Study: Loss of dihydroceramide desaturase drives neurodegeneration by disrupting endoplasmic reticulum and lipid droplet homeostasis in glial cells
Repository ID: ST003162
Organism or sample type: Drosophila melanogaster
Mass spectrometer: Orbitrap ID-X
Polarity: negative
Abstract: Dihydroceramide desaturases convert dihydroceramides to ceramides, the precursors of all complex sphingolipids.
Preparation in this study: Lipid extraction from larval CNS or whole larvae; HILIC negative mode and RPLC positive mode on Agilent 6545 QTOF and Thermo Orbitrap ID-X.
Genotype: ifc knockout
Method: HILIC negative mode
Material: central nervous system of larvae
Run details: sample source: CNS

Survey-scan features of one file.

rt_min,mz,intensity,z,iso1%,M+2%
2.27,119.035,2.5e3,-,-,-
2.27,257.240,1.9e3,-,-,-
2.30,78.918,8.1e3,-,-,-
2.30,143.108,6.2e3,-,-,-
2.30,168.050,5.5e3,-,-,-
2.30,254.882,3.6e3,-,-,-
2.30,99.009,3.3e3,-,-,-
2.30,169.849,3.3e3,-,-,-
2.30,154.087,3.2e3,-,-,-
2.33,172.958,8.3e3,-,-,-
2.33,88.039,7.5e3,-,-,-
2.33,142.917,4.8e3,-,-,-
2.33,124.040,3.9e3,-,-,-
2.33,158.036,2.8e3,-,-,-
2.33,155.071,2.6e3,-,-,-
2.33,77.014,2.5e3,-,-,-
2.33,217.021,2.3e3,-,-,-
2.33,167.851,2.2e3,-,-,-
2.33,87.003,1.8e3,-,-,-
2.33,96.045,1.8e3,-,-,-
2.36,76.970,1.8e4,-,-,-
2.36,146.046,4.9e3,-,-,-
2.36,144.066,2.2e3,-,-,-
2.39,78.919,2.6e4,-,-,-
2.39,85.004,5.1e3,-,-,-
2.39,117.055,3.1e3,-,-,-
2.39,81.046,3.0e3,-,-,-
2.39,105.019,2.7e3,-,-,-
2.39,110.036,2.2e3,-,-,-
2.39,162.067,2.1e3,-,-,-
2.39,213.150,2.0e3,-,-,-
2.42,227.202,1.0e4,1,19,-
2.42,154.947,8.2e3,-,-,-
2.42,117.928,8.0e3,-,-,-
2.42,235.954,6.5e3,-,-,-
2.42,199.170,6.5e3,-,-,-
2.42,336.899,5.3e3,-,-,-
2.42,100.986,3.9e3,-,-,-
2.42,279.233,3.8e3,-,-,-
2.42,269.249,3.7e3,-,-,-
2.42,272.883,3.7e3,-,-,-
2.42,269.212,3.4e3,-,-,-
2.42,194.903,3.0e3,-,-,-
2.42,295.808,3.0e3,-,-,-
2.42,111.009,2.7e3,-,-,-
2.42,112.040,2.6e3,-,-,-
2.42,185.082,2.6e3,-,-,-
2.42,185.155,2.6e3,-,-,-
2.42,181.014,2.5e3,-,-,-
2.42,86.025,2.4e3,-,-,-
2.42,144.975,2.0e3,-,-,-
2.42,216.015,1.9e3,-,-,-
2.45,130.931,2.0e4,-,-,-
2.45,137.940,8.3e3,-,-,-
2.45,133.041,5.5e3,-,-,-
2.45,129.056,5.5e3,-,-,-
2.45,123.902,5.4e3,-,-,-
2.45,171.067,5.2e3,-,-,-
2.45,110.940,4.1e3,-,-,-
2.45,99.009,3.5e3,-,-,-
2.45,157.087,3.3e3,-,-,-
2.45,253.087,3.3e3,-,-,-
2.45,115.051,3.2e3,-,-,-
2.45,195.906,3.0e3,-,-,-
2.45,123.056,2.8e3,-,-,-
2.45,94.030,2.8e3,-,-,-
2.45,103.015,2.2e3,-,-,-
2.45,117.046,2.0e3,-,-,-
2.48,148.040,7.1e3,-,-,-
2.48,136.943,6.6e3,-,-,-
2.48,169.098,6.1e3,-,-,-
2.48,92.021,5.5e3,-,-,-
2.48,115.076,3.8e3,-,-,-
2.48,130.051,3.8e3,-,-,-
2.48,111.056,3.7e3,-,-,-
2.48,115.040,3.2e3,-,-,-
2.48,93.019,3.0e3,-,-,-
2.48,146.025,2.7e3,-,-,-
2.48,100.040,2.5e3,-,-,-
2.48,135.056,2.4e3,-,-,-
2.51,76.970,1.8e4,-,-,-
2.51,114.056,5.9e3,-,-,-
2.51,109.041,5.9e3,-,-,-
2.51,101.061,5.2e3,-,-,-
2.51,102.056,4.6e3,-,-,-
2.51,171.102,4.4e3,-,-,-
2.51,145.050,3.5e3,-,-,-
2.51,111.009,3.2e3,-,-,-
2.51,150.056,2.7e3,-,-,-
2.51,118.927,2.3e3,-,-,-
2.51,87.003,1.9e3,-,-,-
2.54,194.906,2.4e4,-,-,-
2.54,134.045,1.2e4,-,-,-
2.54,128.033,6.5e3,-,-,-
2.54,92.022,5.9e3,-,-,-
2.54,282.252,5.9e3,-,-,-
2.54,102.020,4.3e3,-,-,-
2.54,135.894,4.2e3,-,-,-
2.54,118.041,4.1e3,-,-,-
2.54,297.244,4.1e3,-,-,-
2.54,71.014,4.1e3,-,-,-
2.54,154.087,3.1e3,-,-,-
2.54,129.092,3.0e3,-,-,-
2.54,196.073,2.9e3,-,-,-
2.54,156.056,2.7e3,-,-,-
2.54,144.020,2.5e3,-,-,-
2.57,91.040,2.0e4,-,-,-
2.57,134.893,1.7e4,-,-,-
2.57,169.098,6.5e3,-,-,-
2.57,302.066,6.4e3,-,-,-
2.57,96.009,6.3e3,-,-,-
2.57,133.040,4.8e3,-,-,-
2.57,132.900,4.1e3,-,-,-
2.57,125.900,4.0e3,-,-,-
2.57,144.057,3.9e3,-,-,-
2.57,91.040,3.8e3,-,-,-
2.57,162.031,3.6e3,-,-,-
2.57,360.072,3.4e3,-,-,-
2.57,127.051,3.1e3,-,-,-
2.57,130.956,2.4e3,-,-,-
2.57,118.030,2.2e3,-,-,-
2.57,146.035,2.0e3,-,-,-
2.60,74.991,1.9e3,-,-,-
2.63,155.046,6.1e3,-,-,-
2.63,99.009,5.1e3,-,-,-
2.63,85.004,4.7e3,-,-,-
2.63,136.863,2.9e3,-,-,-
2.63,93.019,2.8e3,-,-,-
2.66,136.890,6.2e3,-,-,-
2.66,118.041,4.5e3,-,-,-
2.66,170.024,3.8e3,-,-,-
2.66,232.925,3.4e3,-,-,-
2.66,159.066,2.7e3,-,-,-
2.66,96.960,2.4e3,-,-,-
2.66,171.832,1.9e3,-,-,-
2.69,134.893,2.3e4,-,-,-
2.69,135.895,1.3e4,-,-,-
2.69,147.030,5.9e3,-,-,-
2.69,132.900,5.8e3,-,-,-
2.69,137.035,5.1e3,-,-,-
2.69,167.836,4.7e3,-,-,-
2.69,137.892,4.4e3,-,-,-
2.69,142.051,4.4e3,-,-,-
2.69,145.051,3.3e3,-,-,-
2.69,286.912,3.3e3,-,-,-
2.69,169.834,3.2e3,-,-,-
2.69,104.025,3.0e3,-,-,-
2.69,122.025,3.0e3,-,-,-
2.69,392.113,2.8e3,-,-,-
2.69,153.007,2.8e3,-,-,-
2.69,115.051,2.7e3,-,-,-
2.69,356.135,2.5e3,-,-,-
2.69,159.041,2.4e3,-,-,-
2.69,117.046,2.3e3,-,-,-
2.69,130.014,2.1e3,-,-,-
2.72,173.009,7.4e3,-,-,-
2.72,187.072,5.2e3,-,-,-
2.72,171.067,5.1e3,-,-,-
2.72,313.909,4.6e3,-,-,-
2.72,117.030,4.5e3,-,-,-
2.72,105.019,3.3e3,-,-,-
2.72,81.046,3.2e3,-,-,-
2.72,105.046,3.1e3,-,-,-
2.72,135.056,2.9e3,-,-,-
2.72,172.028,2.7e3,-,-,-
2.76,156.041,6.9e3,-,-,-
2.76,116.035,6.6e3,-,-,-
2.76,129.056,4.9e3,-,-,-
2.76,125.035,4.4e3,-,-,-
2.76,132.954,4.3e3,-,-,-
2.76,139.051,3.0e3,-,-,-
2.76,417.180,2.7e3,-,-,-
2.76,164.046,2.6e3,-,-,-
2.76,161.045,2.5e3,-,-,-
2.76,223.029,2.3e3,-,-,-
2.76,86.025,1.9e3,-,-,-
2.79,116.928,1.7e4,-,-,-
2.79,138.031,1.6e4,-,-,-
2.79,293.176,1.4e4,-,-,-
2.79,210.932,1.3e4,-,-,-
2.79,258.921,1.1e4,-,-,-
2.79,172.063,8.7e3,-,-,-
2.79,96.009,5.4e3,-,-,-
2.79,136.863,4.5e3,-,-,-
2.79,144.020,3.3e3,-,-,-
2.79,154.947,3.3e3,-,-,-
2.79,257.925,3.2e3,-,-,-
2.79,167.837,3.2e3,-,-,-
2.79,209.934,3.1e3,-,-,-
2.79,115.076,2.9e3,-,-,-
2.79,158.047,2.8e3,-,-,-
2.79,440.873,2.7e3,-,-,-
2.79,153.030,2.7e3,-,-,-
2.79,153.007,2.5e3,-,-,-
2.79,117.056,2.5e3,-,-,-
2.79,329.153,2.3e3,-,-,-
2.79,439.877,2.2e3,-,-,-
2.79,229.072,2.0e3,-,-,-
2.79,133.052,2.0e3,-,-,-
2.79,84.009,2.0e3,-,-,-
2.79,178.054,2.0e3,-,-,-
2.79,176.023,2.0e3,-,-,-
2.79,136.948,2.0e3,-,-,-
2.79,259.921,1.9e3,-,-,-
2.79,199.097,1.8e3,-,-,-
2.79,146.966,1.8e3,-,-,-
2.82,111.020,2.2e4,-,-,-
2.82,94.925,1.9e4,-,-,-
2.82,312.909,1.8e4,-,-,-
2.82,208.986,1.7e4,1,7,32
2.82,276.932,1.5e4,-,-,-
2.82,112.984,1.3e4,-,-,-
2.82,130.957,1.1e4,-,-,-
2.82,314.905,7.9e3,-,-,-
2.82,110.025,7.5e3,-,-,-
2.82,155.046,7.3e3,-,-,-
2.82,97.040,6.3e3,-,-,-
2.82,109.942,4.8e3,-,-,-
2.82,162.031,4.7e3,-,-,-
2.82,128.999,4.6e3,-,-,-
2.82,311.912,4.5e3,-,-,-
2.82,226.993,4.1e3,-,-,-
2.82,246.053,4.1e3,-,-,-
2.82,136.040,3.8e3,-,-,-
2.82,111.019,3.6e3,-,-,-
2.82,661.531,3.1e3,-,-,-
2.82,159.066,2.9e3,-,-,-
2.82,243.058,2.8e3,-,-,-
2.82,172.028,2.8e3,-,-,-
2.82,306.077,2.6e3,-,-,-
2.82,383.013,2.5e3,-,-,-
2.82,173.057,2.5e3,-,-,-
2.82,277.931,2.4e3,-,-,-
2.82,111.937,2.4e3,-,-,-
2.82,93.035,2.3e3,-,-,-
2.82,144.030,2.3e3,-,-,-
2.82,380.906,2.2e3,-,-,-
2.82,304.016,2.1e3,-,-,-
2.82,68.996,2.1e3,-,-,-
2.82,149.035,2.1e3,-,-,-
2.82,145.040,2.1e3,-,-,-
2.82,213.150,2.0e3,-,-,-
2.82,127.015,2.0e3,-,-,-
2.82,72.993,1.9e3,-,-,-
2.85,329.923,8.3e3,-,-,-
2.85,187.098,7.8e3,-,-,-
2.85,132.020,6.3e3,-,-,-
2.85,143.035,6.0e3,-,-,-
2.85,82.030,5.9e3,-,-,-
2.85,306.058,5.7e3,-,-,-
2.85,72.943,5.7e3,-,-,-
2.85,112.004,5.0e3,-,-,-
2.85,117.019,5.0e3,-,-,-
2.85,205.075,3.9e3,-,-,-
2.85,158.036,3.8e3,-,-,-
2.85,130.996,3.7e3,-,-,-
2.85,339.200,3.7e3,-,-,-
2.85,275.935,3.6e3,-,-,-
2.85,110.940,3.6e3,-,-,-
2.85,148.052,3.1e3,-,-,-
2.85,173.045,2.5e3,-,-,-
2.85,123.020,2.5e3,-,-,-
2.85,434.893,2.3e3,-,-,-
2.85,167.036,2.2e3,-,-,-
2.85,225.026,2.1e3,-,-,-
2.85,356.915,2.1e3,-,-,-
2.85,281.243,2.1e3,-,-,-
2.85,157.076,1.9e3,-,-,-
2.85,140.035,1.9e3,-,-,-
2.88,169.098,9.0e3,-,-,-
2.88,68.013,8.4e3,-,-,-
2.88,135.943,7.0e3,-,-,-
2.88,136.863,4.9e3,-,-,-
2.88,162.982,4.3e3,-,-,-
2.88,122.036,4.2e3,-,-,-
2.88,142.041,3.5e3,-,-,-
2.88,119.947,3.1e3,-,-,-
2.88,96.922,3.0e3,-,-,-
2.88,105.019,2.8e3,-,-,-
2.88,185.082,2.7e3,-,-,-
2.88,197.958,2.7e3,-,-,-
2.88,393.278,2.5e3,-,-,-
2.91,134.047,9.3e3,-,-,-
2.91,87.972,4.0e3,-,-,-
2.91,162.031,2.4e3,-,-,-
2.91,74.940,2.1e3,-,-,-
2.91,80.975,2.0e3,-,-,-
2.94,73.029,4.6e3,-,-,-
2.94,130.051,3.6e3,-,-,-
2.94,120.057,3.5e3,-,-,-
2.94,89.970,3.4e3,-,-,-
2.94,108.020,3.3e3,-,-,-
2.94,137.892,2.9e3,-,-,-
2.97,134.893,1.5e4,-,-,-
2.97,140.976,4.5e3,-,-,-
2.97,219.078,4.1e3,-,-,-
2.97,157.077,4.0e3,-,-,-
2.97,153.030,2.4e3,-,-,-
3.00,98.966,1.4e4,-,-,-
3.00,92.025,1.3e4,-,-,-
3.00,132.929,5.6e3,-,-,-
3.00,137.035,4.6e3,-,-,-
3.00,118.041,3.4e3,-,-,-
3.00,114.056,3.3e3,-,-,-
3.00,132.954,2.9e3,-,-,-
3.03,139.938,2.2e3,-,-,-
3.06,142.973,5.4e3,-,-,-
3.06,89.970,4.1e3,-,-,-
3.06,280.205,3.2e3,-,-,-
3.06,146.046,3.0e3,-,-,-
3.06,94.005,2.3e3,-,-,-
3.09,283.259,7.1e3,-,-,-
3.09,185.093,3.1e3,-,-,-
3.09,125.946,2.6e3,-,-,-
3.09,174.964,2.0e3,-,-,-
3.13,143.035,6.1e3,-,-,-
3.13,164.071,4.4e3,-,-,-
3.13,226.993,3.8e3,-,-,-
3.13,101.061,3.7e3,-,-,-
3.13,123.949,2.5e3,-,-,-
3.13,74.940,2.5e3,-,-,-
3.13,164.012,2.4e3,-,-,-
3.16,147.030,4.2e3,-,-,-
3.16,144.057,3.3e3,-,-,-
3.16,139.051,2.5e3,-,-,-
3.19,91.030,2.5e4,-,-,-
3.19,156.041,5.7e3,-,-,-
3.19,94.013,4.4e3,-,-,-
3.19,125.900,4.4e3,-,-,-
3.19,88.004,3.9e3,-,-,-
3.19,139.938,2.7e3,-,-,-
3.19,142.998,2.3e3,-,-,-
3.19,122.025,2.2e3,-,-,-
3.22,130.041,6.8e3,-,-,-
3.22,110.025,4.5e3,-,-,-
3.22,146.046,2.6e3,-,-,-
3.22,164.046,2.2e3,-,-,-
3.25,133.041,6.8e3,-,-,-
3.25,142.051,4.6e3,-,-,-
3.25,85.004,4.5e3,-,-,-
3.25,129.056,4.4e3,-,-,-
3.25,170.997,2.1e3,-,-,-
3.25,97.973,2.1e3,-,-,-
3.25,84.020,2.1e3,-,-,-
3.28,136.863,5.7e3,-,-,-
3.28,148.040,4.3e3,-,-,-
3.28,154.018,3.7e3,-,-,-
3.28,105.019,3.4e3,-,-,-
3.28,111.056,3.1e3,-,-,-
3.28,108.020,2.8e3,-,-,-
3.28,151.051,2.0e3,-,-,-
3.28,104.025,1.8e3,-,-,-
3.31,132.868,2.4e4,-,-,-
3.31,255.229,1.5e4,-,-,-
3.31,169.098,1.1e4,-,-,-
3.31,283.259,7.6e3,-,-,-
3.31,159.031,6.4e3,-,-,-
3.31,87.045,6.3e3,-,-,-
3.31,116.072,4.3e3,-,-,-
3.31,101.061,3.7e3,-,-,-
3.31,122.036,3.4e3,-,-,-
3.31,114.056,3.2e3,-,-,-
3.31,117.055,2.0e3,-,-,-
3.31,661.532,1.8e3,-,-,-
3.34,135.943,9.1e3,-,-,-
3.34,164.069,8.9e3,-,-,-
3.34,109.942,6.3e3,-,-,-
3.34,115.040,3.2e3,-,-,-
3.34,99.009,2.9e3,-,-,-
3.34,110.940,2.3e3,-,-,-
3.34,123.949,2.2e3,-,-,-
3.34,105.046,2.2e3,-,-,-
3.34,199.954,1.8e3,-,-,-
3.38,112.004,4.5e3,-,-,-
3.38,120.057,3.2e3,-,-,-
3.38,136.040,2.3e3,-,-,-
3.38,142.998,2.2e3,-,-,-
3.41,147.030,5.6e3,-,-,-
3.41,162.982,5.4e3,-,-,-
3.41,135.895,3.9e3,-,-,-
3.41,128.999,3.9e3,-,-,-
3.41,139.938,2.3e3,-,-,-
3.41,111.009,2.3e3,-,-,-
3.41,71.014,2.1e3,-,-,-
3.41,93.019,2.0e3,-,-,-
3.44,164.070,1.9e4,-,-,-
3.44,92.927,5.4e3,-,-,-
3.44,105.019,4.8e3,-,-,-
3.44,117.019,4.6e3,-,-,-
3.44,144.056,3.9e3,-,-,-
3.44,109.041,3.8e3,-,-,-
3.44,111.056,2.9e3,-,-,-
3.44,185.082,2.6e3,-,-,-
3.44,153.030,2.5e3,-,-,-
3.44,157.041,2.3e3,-,-,-
3.44,130.996,2.3e3,-,-,-
3.44,158.047,2.1e3,-,-,-
3.47,94.925,1.8e4,-,-,-
3.47,198.954,1.4e4,-,-,-
3.47,226.993,1.1e4,-,-,-
